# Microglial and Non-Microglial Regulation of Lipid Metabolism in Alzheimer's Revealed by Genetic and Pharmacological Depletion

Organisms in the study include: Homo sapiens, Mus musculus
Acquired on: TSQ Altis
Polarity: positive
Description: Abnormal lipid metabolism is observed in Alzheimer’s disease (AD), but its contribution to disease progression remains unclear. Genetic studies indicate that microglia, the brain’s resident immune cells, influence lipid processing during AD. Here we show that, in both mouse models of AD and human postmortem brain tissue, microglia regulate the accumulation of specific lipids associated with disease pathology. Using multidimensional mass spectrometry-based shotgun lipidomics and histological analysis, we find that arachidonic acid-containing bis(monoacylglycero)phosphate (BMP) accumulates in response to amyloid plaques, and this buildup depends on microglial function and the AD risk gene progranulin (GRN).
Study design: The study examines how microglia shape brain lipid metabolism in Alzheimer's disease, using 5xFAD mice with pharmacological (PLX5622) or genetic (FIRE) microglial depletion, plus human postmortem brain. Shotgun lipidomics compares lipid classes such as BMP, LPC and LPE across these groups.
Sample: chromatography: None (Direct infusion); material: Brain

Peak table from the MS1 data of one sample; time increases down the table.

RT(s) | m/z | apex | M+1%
380 | 921.9 | 2.4e5 | -
381 | 938.6 | 2.7e5 | -
382 | 612.3 | 3.0e5 | -
382 | 952.7 | 2.1e5 | -
382 | 960.1 | 2.0e5 | -
382 | 937.1 | 2.0e5 | -
383 | 731.9 | 3.0e5 | -
383 | 927.2 | 2.0e5 | -
384 | 614.8 | 3.0e5 | -
384 | 745.0 | 2.5e5 | -
384 | 994.1 | 2.4e5 | -
384 | 835.1 | 2.4e5 | -
384 | 972.6 | 2.3e5 | -
384 | 954.2 | 2.2e5 | -
384 | 836.8 | 2.9e5 | -
384 | 910.9 | 2.7e5 | -
384 | 904.8 | 2.5e5 | -
384 | 864.9 | 2.0e5 | -
385 | 934.4 | 2.5e5 | -
386 | 707.0 | 2.9e5 | -
386 | 874.8 | 2.2e5 | -
387 | 898.0 | 2.3e5 | -
387 | 748.8 | 2.3e5 | -
388 | 987.5 | 3.0e5 | -
388 | 856.3 | 2.8e5 | -
388 | 950.7 | 2.7e5 | -
388 | 891.3 | 2.7e5 | -
388 | 935.6 | 3.0e5 | -
388 | 911.7 | 2.9e5 | -
388 | 906.3 | 2.2e5 | 88
388 | 866.1 | 2.0e5 | -
388 | 990.3 | 1.9e5 | -
389 | 997.6 | 2.9e5 | -
389 | 961.8 | 2.7e5 | -
389 | 941.4 | 2.5e5 | -
390 | 872.2 | 2.6e5 | -
390 | 993.1 | 2.4e5 | -
390 | 642.9 | 2.3e5 | -
390 | 759.0 | 2.2e5 | -
390 | 992.0 | 2.2e5 | -
390 | 959.4 | 2.1e5 | -
391 | 622.4 | 3.0e5 | -
391 | 829.1 | 2.3e5 | -
392 | 667.6 | 3.0e5 | -
392 | 940.7 | 2.7e5 | -
392 | 881.9 | 2.6e5 | -
392 | 920.9 | 2.2e5 | -
392 | 967.8 | 2.2e5 | -
392 | 980.3 | 2.0e5 | -
392 | 885.3 | 2.7e5 | -
392 | 954.1 | 2.4e5 | -
392 | 861.9 | 2.2e5 | -
392 | 894.0 | 2.2e5 | -
392 | 998.1 | 1.9e5 | -
392 | 844.2 | 1.7e5 | -
392 | 656.0 | 1.7e5 | -
393 | 848.0 | 2.8e5 | -
393 | 846.8 | 2.8e5 | -
393 | 928.0 | 2.4e5 | -
393 | 988.9 | 2.2e5 | -
393 | 732.9 | 2.0e5 | -
394 | 911.3 | 2.8e5 | -
394 | 837.2 | 2.7e5 | -
394 | 730.2 | 2.7e5 | -
394 | 614.0 | 2.7e5 | -
394 | 972.0 | 2.1e5 | -
395 | 622.0 | 2.9e5 | -
395 | 749.1 | 2.9e5 | -
395 | 903.2 | 2.6e5 | -
395 | 994.8 | 2.6e5 | -
395 | 984.6 | 2.6e5 | 99
395 | 960.1 | 2.1e5 | -
396 | 709.1 | 2.8e5 | -
396 | 878.2 | 2.7e5 | -
396 | 917.1 | 2.5e5 | -
396 | 972.9 | 2.3e5 | -
396 | 863.2 | 2.2e5 | -
396 | 982.0 | 2.0e5 | -
396 | 690.0 | 3.0e5 | -
396 | 746.9 | 2.8e5 | -
396 | 668.7 | 2.6e5 | -
397 | 654.7 | 2.8e5 | -
397 | 623.6 | 2.8e5 | -
397 | 901.4 | 2.5e5 | -
397 | 993.4 | 2.3e5 | -
398 | 909.0 | 3.0e5 | -
398 | 837.0 | 2.8e5 | -
398 | 875.7 | 2.3e5 | -
399 | 665.9 | 2.6e5 | -
400 | 883.2 | 2.2e5 | -
400 | 921.8 | 1.7e5 | -
401 | 808.9 | 3.0e5 | -
401 | 745.9 | 2.9e5 | -
401 | 961.2 | 2.3e5 | -
402 | 877.7 | 3.0e5 | -
402 | 706.9 | 2.8e5 | -
402 | 881.1 | 2.7e5 | -
402 | 873.0 | 2.7e5 | -
402 | 913.3 | 2.6e5 | -
402 | 733.7 | 2.5e5 | -
402 | 860.2 | 2.5e5 | -
402 | 910.2 | 2.2e5 | -
402 | 953.2 | 1.8e5 | -
403 | 720.0 | 2.9e5 | -
403 | 708.9 | 2.9e5 | -
403 | 846.1 | 2.0e5 | -
403 | 950.2 | 1.6e5 | -
404 | 998.7 | 2.9e5 | -
404 | 810.2 | 2.9e5 | -
404 | 845.0 | 2.3e5 | -
404 | 886.3 | 2.3e5 | -
404 | 926.1 | 2.1e5 | -
404 | 703.9 | 2.0e5 | -
404 | 745.0 | 2.7e5 | -
404 | 620.6 | 2.4e5 | -
404 | 986.0 | 2.3e5 | -
404 | 918.8 | 2.1e5 | -
405 | 731.9 | 2.7e5 | -
405 | 907.8 | 2.4e5 | -
405 | 869.2 | 2.3e5 | -
405 | 935.8 | 2.2e5 | -
405 | 916.0 | 2.1e5 | -
405 | 893.1 | 2.0e5 | -
405 | 993.0 | 2.0e5 | -
405 | 964.9 | 1.8e5 | -
406 | 885.6 | 2.9e5 | -
406 | 922.2 | 2.8e5 | -
406 | 965.9 | 2.4e5 | -
406 | 844.1 | 2.2e5 | -
406 | 971.0 | 2.2e5 | -
407 | 698.9 | 2.9e5 | -
407 | 664.8 | 2.7e5 | -
407 | 676.7 | 2.2e5 | -
407 | 998.1 | 1.6e5 | -
408 | 808.8 | 2.9e5 | -
408 | 888.3 | 2.3e5 | -
408 | 952.6 | 3.0e5 | -
408 | 622.9 | 2.8e5 | -
408 | 621.9 | 2.6e5 | -
409 | 811.1 | 3.0e5 | -
409 | 626.8 | 2.8e5 | -
409 | 870.0 | 2.8e5 | -
409 | 868.8 | 2.1e5 | -
409 | 923.0 | 1.8e5 | -
410 | 996.3 | 2.9e5 | -
410 | 914.1 | 2.8e5 | -
410 | 896.9 | 2.6e5 | -
410 | 858.9 | 2.4e5 | -
410 | 777.1 | 1.9e5 | -
411 | 898.1 | 2.7e5 | -
411 | 623.6 | 2.2e5 | -
412 | 875.8 | 2.1e5 | -
412 | 902.3 | 2.6e5 | -
412 | 921.7 | 2.5e5 | -
412 | 917.8 | 2.4e5 | -
412 | 759.0 | 2.1e5 | -
413 | 886.0 | 2.6e5 | -
413 | 895.0 | 2.6e5 | -
413 | 880.2 | 2.2e5 | -
414 | 746.1 | 2.7e5 | -
414 | 989.4 | 2.3e5 | -
414 | 864.1 | 2.2e5 | -
416 | 843.1 | 1.7e5 | -
417 | 844.9 | 2.5e5 | -
